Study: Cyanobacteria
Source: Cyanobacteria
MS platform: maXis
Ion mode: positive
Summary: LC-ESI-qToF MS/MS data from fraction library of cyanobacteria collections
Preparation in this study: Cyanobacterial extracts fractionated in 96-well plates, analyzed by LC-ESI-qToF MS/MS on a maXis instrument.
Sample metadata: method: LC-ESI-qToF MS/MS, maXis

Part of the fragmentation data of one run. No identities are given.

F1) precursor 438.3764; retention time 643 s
401.2882 [59]
372.1589 [84]
371.1984 [49]
371.1606 [49]
346.7921 [49]
315.1601 [54]
305.1606 [57]
293.2136 [62]
246.0036 [53]
215.1796 [51]
214.2572 [100]
186.1844 [65]
175.0730 [61]
165.0874 [62]
150.0318 [86]
137.0390 [51]
130.9921 [82]
118.8797 [78]

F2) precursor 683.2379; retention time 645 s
681.4615 [52]
679.4719 [100]
650.9243 [49]
614.1418 [48]
613.3377 [76]
597.4006 [47]
544.2503 [53]
527.8986 [55]
401.9157 [55]
294.9482 [53]
270.9787 [54]
269.2845 [46]
226.9485 [74]
209.0362 [47]
191.0745 [49]
177.1493 [52]
173.0729 [46]
158.9594 [88]

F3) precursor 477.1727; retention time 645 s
475.4720 [56]
475.3078 [66]
474.4698 [100]
461.7902 [58]
459.2620 [56]
446.2754 [70]
420.3547 [67]
371.2270 [55]
364.9085 [74]
337.1446 [54]
323.1127 [61]
310.2056 [56]
272.9675 [54]
270.9820 [60]
243.9488 [56]
209.0390 [58]
184.8953 [55]
163.1479 [60]

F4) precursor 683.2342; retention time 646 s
681.4982 [100]
681.4389 [65]
679.5062 [55]
638.9813 [47]
612.9096 [51]
598.3939 [47]
526.0120 [76]
523.8417 [50]
515.8020 [53]
507.1788 [48]
375.8617 [60]
359.2173 [48]
269.1604 [49]
226.9573 [59]
223.0985 [48]
188.9240 [54]
185.9787 [49]
158.9683 [65]

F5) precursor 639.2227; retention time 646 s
637.4432 [59]
637.4059 [63]
637.3705 [100]
635.8923 [38]
591.3803 [38]
589.3640 [33]
569.3080 [51]
559.8057 [42]
472.1928 [35]
388.2697 [35]
311.3107 [48]
299.2185 [36]
283.2652 [56]
226.9509 [80]
166.0457 [35]
162.0923 [35]
130.1648 [33]
129.9901 [35]

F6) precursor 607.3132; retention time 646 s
605.4818 [44]
605.4230 [100]
605.3849 [61]
604.4746 [47]
576.8843 [35]
561.4492 [42]
377.9015 [34]
367.2616 [34]
321.2376 [57]
309.2415 [51]
300.9836 [34]
266.9969 [39]
265.9562 [57]
215.0898 [39]
169.0491 [36]
133.9955 [35]
109.1025 [35]
44.9950 [36]

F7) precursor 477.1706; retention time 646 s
475.4602 [60]
475.3206 [90]
474.4670 [100]
474.3011 [37]
459.2750 [70]
442.8767 [35]
441.2976 [45]
441.2692 [35]
427.9285 [36]
394.1066 [38]
337.1628 [34]
312.1926 [37]
277.1823 [38]
242.3011 [42]
177.1149 [42]
174.1138 [43]
172.1160 [32]
155.0733 [36]

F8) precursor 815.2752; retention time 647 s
751.5102 [68]
523.6004 [48]
496.3469 [48]
477.3353 [49]
475.1682 [49]
468.2142 [50]
431.2736 [65]
399.2371 [60]
397.2377 [48]
372.9122 [58]
358.2788 [49]
331.2113 [52]
301.2046 [81]
287.1265 [52]
226.9503 [100]
218.1123 [44]
209.0477 [55]
158.9608 [65]

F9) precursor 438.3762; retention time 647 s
436.2550 [68]
435.3402 [60]
381.1461 [62]
373.1655 [67]
372.1667 [71]
371.1649 [100]
369.2751 [71]
347.9911 [65]
302.2310 [60]
294.2136 [74]
270.9818 [68]
242.2835 [61]
214.2525 [69]
213.0748 [57]
178.0535 [57]
169.0875 [62]
167.0027 [78]
144.9834 [64]

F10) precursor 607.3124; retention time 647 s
605.4202 [89]
605.3338 [69]
588.3929 [36]
539.3978 [34]
441.3016 [84]
384.9200 [36]
345.7488 [45]
333.9424 [51]
321.2409 [61]
309.2383 [100]
282.3144 [40]
267.1235 [35]
265.9626 [55]
209.2288 [40]
176.1124 [42]
174.0900 [38]
142.1579 [34]
132.9952 [34]

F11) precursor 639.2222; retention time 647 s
635.7230 [58]
626.5074 [38]
570.3780 [35]
570.3235 [40]
569.3182 [54]
520.5898 [38]
504.8551 [38]
441.3071 [51]
419.2332 [39]
362.9525 [40]
346.2633 [43]
284.2674 [35]
283.2675 [100]
264.1849 [35]
255.2357 [50]
226.9528 [43]
162.8683 [39]
136.1115 [39]

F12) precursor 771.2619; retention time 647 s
769.5407 [10]
767.0220 [13]
634.8777 [14]
631.2634 [10]
600.4153 [11]
570.3542 [10]
566.8818 [24]
498.9004 [19]
494.5746 [11]
493.2390 [15]
441.2910 [12]
430.9161 [31]
362.9326 [25]
355.2527 [11]
294.9391 [11]
226.9528 [100]
178.0615 [10]
158.9662 [45]
